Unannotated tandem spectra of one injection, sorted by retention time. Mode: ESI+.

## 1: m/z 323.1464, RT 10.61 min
m/z	Relative intensity
155.0820	1014
227.0745	1315
229.0502	1205
263.1155	1123
281.0822	9999
282.0821	2959
290.0727	1726
297.1082	2849
299.0937	2082
323.1445	2986

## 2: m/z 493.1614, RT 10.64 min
m/z	Relative intensity
229.0887	1788
251.0680	4211
252.0738	904
265.0817	9999
266.0903	1289
267.1001	3923
269.0801	2749
272.0461	846
363.2888	1077
491.2236	923

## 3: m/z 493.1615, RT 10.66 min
m/z	Relative intensity
213.0511	599
215.1078	530
229.0892	541
249.1154	472
251.0687	2350
265.0851	9999
266.0876	1993
267.1002	1693
293.1587	518
432.7632	438

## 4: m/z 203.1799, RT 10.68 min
m/z	Relative intensity
105.0692	4443
114.9559	3999
116.9701	5556
117.0534	5888
138.0911	3667
141.9893	4777
167.0549	4555
177.0514	4665
185.0635	8998
203.1814	9999

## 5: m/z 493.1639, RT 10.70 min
m/z	Relative intensity
121.0150	677
131.0700	745
229.0829	863
251.0411	745
251.0710	4533
265.0849	9999
266.0831	1218
293.1292	694
301.2186	829
430.9752	1185

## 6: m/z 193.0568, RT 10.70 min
m/z	Relative intensity
133.1027	4792
134.0205	3645
135.0412	9584
152.0311	6772
161.0364	4062
170.0234	4062
170.0424	7084
171.0434	6562
178.0548	5834
182.0495	9999

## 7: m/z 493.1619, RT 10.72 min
m/z	Relative intensity
251.0661	1954
252.0775	1099
265.0840	9999
266.0852	825
267.0991	1267
309.1276	809
333.2055	779
396.1356	763
445.7343	702
451.7580	718

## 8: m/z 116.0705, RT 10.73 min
m/z	Relative intensity
115.0518	560
115.0854	730
115.9626	1776
116.0484	1387
116.0704	9999

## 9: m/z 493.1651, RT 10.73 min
m/z	Relative intensity
229.0928	921
251.0665	4992
251.1374	705
252.0735	978
265.0833	9999
266.0875	1382
267.1012	4216
269.0773	1482
285.1166	1208
491.2278	676

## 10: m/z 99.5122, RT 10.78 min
m/z	Relative intensity
78.9969	1153
81.1170	979
88.0042	9999
89.0013	1119
92.9469	1573
97.0101	9857
97.9997	2063

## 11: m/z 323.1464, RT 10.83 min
m/z	Relative intensity
213.0556	1745
255.0650	2095
261.8948	1695
281.0396	1795
281.0789	5312
282.0792	1795
285.1157	1571
288.9221	1595
299.0885	1372
323.1458	9999

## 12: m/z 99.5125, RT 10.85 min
m/z	Relative intensity
88.0046	8671
89.0003	1577
90.0016	1219
97.0097	9999
98.0052	6703

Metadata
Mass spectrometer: maXis 4G
Study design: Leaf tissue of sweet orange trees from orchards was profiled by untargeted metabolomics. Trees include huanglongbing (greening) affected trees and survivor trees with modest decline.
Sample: run type: blank; method: maXis 4G LC-MS
Title: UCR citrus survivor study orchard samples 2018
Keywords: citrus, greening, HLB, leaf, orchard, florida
